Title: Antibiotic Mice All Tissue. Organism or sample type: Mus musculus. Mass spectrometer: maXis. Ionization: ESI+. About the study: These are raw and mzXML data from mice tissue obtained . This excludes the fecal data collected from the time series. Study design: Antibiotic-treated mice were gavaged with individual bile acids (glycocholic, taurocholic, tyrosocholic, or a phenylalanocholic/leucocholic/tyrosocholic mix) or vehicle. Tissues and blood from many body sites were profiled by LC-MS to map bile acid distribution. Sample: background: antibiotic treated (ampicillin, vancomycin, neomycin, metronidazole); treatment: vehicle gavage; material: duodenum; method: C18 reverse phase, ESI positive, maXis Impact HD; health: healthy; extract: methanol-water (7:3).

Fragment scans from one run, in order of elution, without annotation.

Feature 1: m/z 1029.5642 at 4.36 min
{"ms2": [[126.0206,9.1],[187.1124,4.7],[215.1337,4.6],[335.2295,4.1],[337.2496,5.7],[357.2028,4.1],[371.2260,6.1],[460.2548,6.1],[462.2621,60.6],[463.2717,14.1],[464.2677,7.8],[478.2563,19.9],[479.2576,5.4],[480.2745,95.6],[481.2755,23.5],[482.2766,15.0],[496.2131,9.2],[496.2674,100.0],[497.2717,32.1],[498.2282,4.8],[498.2827,36.9],[499.2851,5.3],[514.2795,11.8],[515.2802,4.2],[516.2902,7.0],[900.4815,4.1],[958.5189,4.2],[1029.5496,5.0]]}

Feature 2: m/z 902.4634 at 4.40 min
{"ms2": [[86.0955,2.5],[147.0746,2.5],[204.0800,4.5],[216.1481,3.4],[226.1168,7.3],[247.1089,2.9],[263.1339,2.6],[357.2106,100.0],[358.2169,13.1],[420.2139,3.4],[460.2386,3.6],[462.2463,3.1],[470.2847,4.3],[478.2686,5.2],[480.2733,3.4],[496.2655,16.6],[497.2655,3.7],[498.2863,7.3],[499.2725,2.7],[514.2756,2.5],[518.2957,2.9],[536.2572,3.0],[541.2980,4.1],[642.3346,2.5],[730.6922,3.0],[862.0930,2.7],[898.5884,4.2],[902.4631,4.0]]}

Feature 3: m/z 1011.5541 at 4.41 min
{"ms2": [[335.2321,3.0],[337.2508,9.8],[352.1571,2.1],[434.3213,2.5],[460.2493,21.9],[461.2508,4.0],[462.2661,100.0],[463.2683,18.4],[464.2814,63.4],[465.2843,15.7],[466.2798,5.2],[478.2597,40.6],[479.2605,10.4],[480.2757,89.2],[481.2810,18.1],[482.2893,12.4],[483.3020,4.1],[496.2715,56.7],[497.2729,15.8],[498.2856,72.9],[499.2892,14.3],[500.2975,5.9],[514.2794,24.3],[515.2823,7.6],[516.2977,31.1],[517.3049,5.4]]}

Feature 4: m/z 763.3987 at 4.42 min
{"ms2": [[337.2497,12.1],[338.2569,2.0],[460.2494,4.6],[462.2647,100.0],[463.2689,25.2],[464.2761,26.9],[465.2859,5.5],[466.2822,2.7],[478.2596,8.6],[479.2641,2.8],[480.2750,75.3],[481.2783,17.9],[482.2815,6.4],[496.2710,9.9],[498.2850,74.3],[499.2901,17.2],[500.2955,4.7],[514.2779,6.6],[515.2841,2.7],[516.2971,39.5],[517.2985,8.2]]}

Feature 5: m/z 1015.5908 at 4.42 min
{"ms2": [[337.2522,6.8],[338.2552,2.0],[462.2641,100.0],[463.2682,26.8],[464.2753,17.0],[465.2809,5.7],[478.2586,3.9],[480.2740,78.3],[481.2776,23.2],[482.2816,5.6],[496.2668,4.1],[498.2844,64.0],[499.2874,19.2],[500.2886,5.0],[514.2820,2.4],[516.2947,32.7],[517.2980,9.4],[518.2987,3.3],[1015.5911,4.0]]}

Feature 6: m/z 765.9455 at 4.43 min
{"ms2": [[337.2523,8.5],[338.2557,2.5],[462.2643,100.0],[463.2667,29.7],[464.2759,18.4],[465.2836,4.2],[480.2755,71.2],[481.2793,22.2],[482.2786,5.9],[498.2866,64.8],[499.2904,17.6],[500.2837,9.3],[516.2958,35.8],[517.2974,9.7],[518.2974,4.7]]}

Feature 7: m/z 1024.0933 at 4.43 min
{"ms2": [[462.2167,3.3],[462.2636,25.9],[463.2685,8.6],[465.2721,3.4],[480.2769,37.3],[481.2715,10.0],[482.2715,3.2],[496.2747,4.1],[497.2814,3.3],[498.2179,4.5],[498.2844,83.4],[499.2878,21.3],[500.2843,8.9],[514.2807,2.6],[516.2974,100.0],[517.3007,26.3],[518.3054,10.3],[519.2966,3.7],[1011.5560,4.9],[1013.5753,5.8],[1014.5870,3.4],[1015.3585,2.3],[1015.5909,52.9],[1016.5962,33.9],[1017.5912,17.0],[1018.5827,4.1],[1018.6207,6.0],[1019.5690,2.9]]}

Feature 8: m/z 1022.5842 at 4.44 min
{"ms2": [[462.2640,24.9],[463.2599,8.2],[464.2596,4.3],[465.2789,2.3],[480.2071,2.4],[480.2715,36.8],[481.2789,14.9],[482.2808,2.5],[483.2767,3.6],[498.1841,2.1],[498.2855,74.5],[499.2295,2.7],[499.2891,27.5],[500.2879,9.4],[501.3052,5.1],[516.2967,100.0],[517.3018,26.4],[518.2634,3.3],[518.2990,8.0],[519.2997,3.3],[1012.5416,2.2],[1013.5616,4.2],[1015.4747,3.3],[1015.5929,41.7],[1016.5945,30.3],[1017.6037,18.3],[1018.5937,7.2]]}

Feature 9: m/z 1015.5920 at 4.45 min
{"ms2": [[256.2226,2.2],[319.2439,2.8],[337.2495,11.4],[355.2679,2.3],[382.8185,2.1],[420.2051,2.3],[462.2650,100.0],[463.2649,27.4],[464.2735,12.8],[465.2781,4.0],[480.2058,4.5],[480.2751,73.3],[481.2787,25.0],[482.2697,4.5],[483.2834,2.4],[498.2862,77.9],[499.2938,20.6],[500.2804,6.0],[516.2950,54.2],[517.3049,13.3],[518.3054,3.7],[937.4498,2.1],[973.4998,2.6],[1006.9577,2.1],[1015.5831,3.4]]}

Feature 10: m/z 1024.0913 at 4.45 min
{"ms2": [[337.2533,6.5],[439.2487,5.6],[462.2175,5.5],[462.2701,34.3],[462.3416,4.6],[463.1923,5.0],[463.2711,4.9],[464.2719,7.4],[465.2401,6.0],[480.2141,6.0],[480.2736,52.1],[481.2712,17.0],[498.2888,72.9],[499.2458,6.6],[499.2938,22.9],[500.2933,6.0],[510.3288,4.4],[516.2976,100.0],[517.3000,30.2],[518.3013,8.0],[744.4501,4.6],[756.9364,4.4],[1015.4893,5.4],[1015.5952,35.7],[1016.6094,11.7],[1017.6134,8.6],[1018.5834,7.7],[1019.6168,6.8]]}

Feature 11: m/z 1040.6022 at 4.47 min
{"ms2": [[462.2698,12.9],[463.2714,7.4],[480.2780,16.6],[481.2782,11.2],[482.2809,4.9],[498.2863,40.1],[499.2830,18.7],[516.2943,39.6],[517.3004,17.8],[518.2823,4.1],[519.2975,4.2],[533.3240,34.8],[534.3290,10.5],[535.3292,2.9],[538.2782,12.9],[539.2807,6.2],[1013.6072,3.2],[1031.4839,8.0],[1031.5859,100.0],[1032.4769,3.2],[1032.5881,59.0],[1033.4462,3.8],[1033.5991,29.1],[1034.5863,9.3],[1035.6156,3.6],[1036.5873,7.8],[1037.6111,3.2],[1038.5996,2.7]]}

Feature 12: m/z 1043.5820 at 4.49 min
{"ms2": [[462.1984,2.5],[462.2657,23.1],[463.2759,5.3],[480.1750,3.2],[480.2812,33.8],[481.2803,5.6],[498.2874,42.0],[499.2889,19.8],[500.2776,3.5],[500.3147,3.8],[516.2954,59.0],[517.3023,13.5],[518.2968,7.8],[519.3242,2.7],[533.3248,31.2],[534.3278,12.3],[538.2274,4.4],[538.2758,21.8],[539.2828,4.1],[540.2778,2.5],[541.2710,2.5],[1013.5967,2.6],[1031.4918,8.2],[1031.5919,100.0],[1032.5895,65.5],[1033.5862,37.7],[1034.5981,17.0],[1035.5913,9.2]]}

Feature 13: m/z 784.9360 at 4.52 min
{"ms2": [[263.1350,2.3],[290.1332,2.3],[319.2417,2.3],[337.2556,9.9],[338.2448,2.8],[413.2648,6.5],[462.2650,97.8],[463.2698,21.4],[464.2623,10.4],[465.2635,4.3],[480.2776,48.4],[481.2782,26.0],[482.2872,2.4],[484.2305,4.9],[498.2866,48.5],[499.2910,16.1],[500.2871,4.6],[501.2835,2.8],[516.3004,26.2],[517.3056,5.6],[520.2711,11.4],[521.2627,3.4],[533.3152,2.4],[538.2800,100.0],[539.2063,2.9],[539.2832,50.2],[540.2746,12.9],[541.3076,3.3]]}

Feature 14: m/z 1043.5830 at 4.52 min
{"ms2": [[462.2623,14.7],[463.2711,9.3],[464.2771,2.4],[480.2786,23.0],[481.2838,6.1],[482.2781,3.5],[498.2861,34.2],[499.2891,9.3],[500.2973,4.2],[516.2983,52.4],[517.2979,9.5],[518.2970,6.6],[533.3256,23.2],[534.3277,6.7],[535.3232,3.1],[538.2787,17.4],[539.2727,3.9],[540.2867,5.4],[1013.5884,3.2],[1014.5775,2.5],[1015.5702,2.4],[1031.4259,2.6],[1031.5898,100.0],[1032.5925,52.1],[1033.5007,3.8],[1033.5859,26.8],[1034.5979,9.6],[1035.5939,6.1]]}

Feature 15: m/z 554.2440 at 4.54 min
{"ms2": [[120.0791,8.8],[126.0266,4.1],[203.1048,5.5],[211.1419,4.5],[229.1535,5.5],[259.1205,4.4],[260.1083,4.3],[340.2281,4.5],[381.1836,4.9],[500.2069,5.3],[536.2254,14.3],[537.2227,5.0],[554.2468,100.0]]}

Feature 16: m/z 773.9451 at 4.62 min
{"ms2": [[337.2525,8.7],[338.2555,3.4],[462.2660,100.0],[463.2710,29.0],[464.2665,9.9],[465.2588,3.0],[480.2777,72.1],[481.2810,20.2],[482.2732,5.0],[498.2879,65.5],[499.2904,19.5],[500.2874,4.6],[516.2982,37.5],[517.3036,9.9],[518.2984,3.3]]}

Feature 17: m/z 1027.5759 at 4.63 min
{"ms2": [[337.2530,4.6],[462.2664,44.4],[463.2696,7.0],[480.2770,54.0],[481.2806,9.3],[498.2874,100.0],[499.2921,15.2],[516.2988,83.5],[517.3021,14.1],[538.2786,2.2],[1013.5874,5.8]]}

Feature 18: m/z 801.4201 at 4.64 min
{"ms2": [[130.0836,6.6],[145.0394,6.8],[185.1314,15.8],[187.1036,11.2],[205.0966,7.0],[247.1468,6.3],[313.1715,7.1],[319.2450,7.2],[337.2550,15.4],[357.2128,6.3],[462.2648,100.0],[463.2675,16.7],[464.2753,12.3],[472.2362,6.3],[480.2802,31.6],[481.2774,10.0],[498.2837,26.1],[499.2931,12.4],[500.2981,9.9],[516.3026,16.2],[517.1498,6.5],[517.2888,9.2],[520.2784,6.8],[526.3124,7.6],[533.3384,7.2],[534.3471,8.9],[538.2929,14.5],[539.2822,6.7]]}

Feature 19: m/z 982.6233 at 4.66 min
{"ms2": [[138.0567,5.5],[159.0940,4.9],[230.1135,5.6],[239.0937,5.9],[316.1818,6.2],[319.2330,8.7],[320.2410,6.1],[337.2536,9.8],[338.2585,5.6],[462.2679,100.0],[463.2625,36.1],[464.2689,11.1],[465.2655,6.2],[480.2722,66.5],[481.2372,5.3],[481.2835,21.6],[481.3235,5.3],[482.2442,7.8],[482.2863,6.6],[483.2762,5.7],[498.2894,42.8],[499.2881,33.6],[516.2991,29.3],[517.3034,6.7],[520.2742,11.9],[538.2942,6.9],[901.4683,6.7],[969.8861,5.1]]}

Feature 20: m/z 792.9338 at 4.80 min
{"ms2": [[129.1007,17.9],[159.0804,18.1],[199.1367,13.4],[199.1796,51.4],[227.1733,100.0],[228.1785,35.5],[229.1436,13.2],[230.1125,15.4],[263.1348,55.7],[326.2408,48.1],[352.1674,13.9],[362.2153,13.9],[397.3114,12.7],[419.2296,14.7],[425.3047,71.0],[426.3137,21.3],[462.2712,37.3],[475.2824,13.2],[480.2799,15.9],[489.3023,29.4],[490.3134,13.0],[504.3025,13.8],[532.3055,48.3],[533.3132,19.9],[588.3710,46.1],[589.3842,16.8],[613.3146,13.2],[792.9389,12.4]]}

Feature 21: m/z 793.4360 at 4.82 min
{"ms2": [[166.0848,8.4],[199.1778,32.1],[205.1013,7.8],[215.1396,11.4],[227.1430,10.1],[227.1747,84.5],[260.0963,7.8],[261.1111,7.5],[263.1373,8.7],[279.1432,7.3],[281.2186,8.2],[312.2266,7.3],[326.2432,100.0],[362.2088,13.8],[397.3189,15.4],[425.3055,25.1],[425.3383,13.9],[426.3123,8.2],[462.2696,17.4],[475.2772,13.9],[489.3087,17.9],[490.3033,7.7],[504.3203,11.0],[520.2328,7.2],[532.3109,17.3],[560.3801,17.3],[588.3641,20.7],[589.3730,16.1]]}

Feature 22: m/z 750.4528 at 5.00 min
{"ms2": [[462.2570,2.1],[464.2811,100.0],[465.2848,33.9],[466.2832,7.3],[467.2860,2.0],[482.2935,27.2],[483.2935,8.0],[500.3010,3.9]]}

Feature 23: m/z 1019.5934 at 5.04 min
{"ms2": [[463.2685,4.8],[464.2850,96.3],[465.2843,27.6],[466.2799,16.1],[467.2911,7.2],[480.2829,5.5],[481.2786,5.7],[482.2942,100.0],[483.2972,21.3],[484.3003,16.3],[498.2852,15.0],[500.3031,44.8],[501.3055,18.4],[502.3162,5.2],[516.2993,13.4],[517.3398,24.3],[518.3344,15.2],[519.3331,6.7],[520.2686,9.2],[522.2847,82.5],[523.2819,20.3],[524.2806,17.8],[999.6013,42.7],[1000.5996,31.3],[1001.5952,21.3],[1003.5743,4.8],[1016.5977,13.3],[1017.5652,6.6]]}

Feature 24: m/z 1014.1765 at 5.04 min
{"ms2": [[84.0453,6.2],[462.2589,10.3],[463.2655,14.7],[464.2839,100.0],[465.2878,19.2],[466.2866,12.5],[480.2809,16.6],[482.2903,86.4],[483.2943,23.5],[498.2903,19.6],[500.2974,58.8],[501.3038,28.2],[515.3108,5.5],[516.2966,20.8],[517.3274,27.8],[518.3162,8.4],[522.2829,31.2],[523.2770,11.6],[524.2679,6.0],[538.2783,5.9],[638.3359,5.6],[690.3260,7.6],[768.8969,5.8],[999.5993,45.1],[1000.6011,21.9],[1001.5943,8.4],[1001.6537,6.7],[1002.5807,6.8]]}

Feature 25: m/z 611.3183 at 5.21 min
{"ms2": [[84.0828,7.2],[102.0560,10.1],[110.0713,6.1],[129.1001,17.7],[157.1405,7.3],[159.1013,6.9],[163.1446,5.6],[171.0696,6.6],[197.1314,6.4],[201.1219,100.0],[202.1246,17.7],[229.1200,13.5],[229.1562,7.8],[242.1449,6.3],[245.0766,5.6],[260.1439,6.5],[264.1488,6.9],[277.1545,8.3],[279.0884,7.8],[341.2902,7.3],[357.2289,7.8],[415.3245,10.0],[464.3076,7.2],[493.2522,6.1],[494.2201,9.3],[545.2350,6.3],[555.7958,5.9],[609.2589,6.5]]}

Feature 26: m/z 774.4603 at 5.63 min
{"ms2": [[50.9613,4.9],[85.0294,5.0],[119.0470,5.3],[120.0807,8.4],[129.0967,6.0],[132.0977,8.9],[145.1019,4.8],[145.1193,5.7],[157.0431,4.9],[160.0951,5.0],[201.1217,5.9],[207.1616,5.7],[216.1444,5.2],[234.1113,5.0],[234.9950,5.8],[245.1148,6.8],[258.1052,5.7],[285.1521,9.1],[313.1578,5.0],[323.2523,5.3],[336.1377,5.1],[351.1434,4.9],[403.1965,6.0],[462.2116,5.5],[462.2504,7.3],[598.2775,6.5],[722.3379,4.8],[774.4563,100.0]]}

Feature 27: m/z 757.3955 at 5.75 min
{"ms2": [[102.0531,10.3],[106.0491,7.1],[110.0865,9.7],[120.0826,17.6],[129.1006,23.5],[132.0810,6.9],[134.0819,7.0],[136.0708,12.9],[137.0780,9.7],[156.0723,17.1],[184.0717,38.7],[185.1348,9.1],[185.1575,6.6],[187.1451,9.9],[235.1139,8.3],[299.1384,34.2],[316.1877,6.5],[372.1910,7.3],[391.2112,6.3],[415.2232,7.0],[574.2958,6.5],[613.4515,6.4],[638.2525,8.2],[656.3517,17.7],[739.4003,14.0],[740.3881,9.0],[743.7419,7.3],[757.3980,100.0]]}

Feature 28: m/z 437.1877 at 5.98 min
{"ms2": [[80.9469,4.9],[102.0340,5.7],[109.0986,6.1],[110.0688,10.3],[133.1016,6.8],[136.0812,9.0],[140.0360,4.9],[142.0676,4.7],[183.0629,4.8],[209.1265,5.4],[241.1117,4.8],[244.0989,6.1],[303.1178,17.3],[437.1881,100.0]]}

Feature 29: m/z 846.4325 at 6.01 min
{"ms2": [[102.0554,4.9],[104.0563,3.8],[119.0838,100.0],[120.0878,10.6],[129.0593,4.4],[129.0998,6.3],[133.0623,6.0],[135.0789,31.9],[136.0806,8.0],[159.0876,4.2],[173.0866,4.1],[185.1645,4.8],[199.1026,4.2],[207.1004,4.3],[215.1357,4.5],[228.1347,3.9],[233.1603,4.2],[242.1410,3.9],[281.1342,37.7],[282.1310,11.1],[295.1144,8.7],[339.2617,4.6],[381.1736,4.0],[415.2076,88.6],[416.2077,27.6],[417.1913,5.7],[432.2350,7.3],[437.1867,53.3]]}

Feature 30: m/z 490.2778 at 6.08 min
{"ms2": [[84.0791,4.7],[104.1052,45.5],[112.1177,4.0],[120.0738,4.7],[121.0799,4.3],[137.1259,4.3],[146.9769,51.4],[159.0842,4.1],[162.0209,4.2],[176.9713,4.6],[184.0670,27.2],[192.9324,4.0],[193.0607,4.2],[221.0197,4.1],[228.9736,4.0],[229.2098,4.9],[247.1695,4.7],[251.1001,6.8],[285.2347,39.3],[286.2339,9.2],[382.2450,6.2],[431.2069,100.0],[432.2022,19.1],[433.2125,7.9],[434.2150,4.7],[471.1698,5.9],[490.2770,8.9]]}
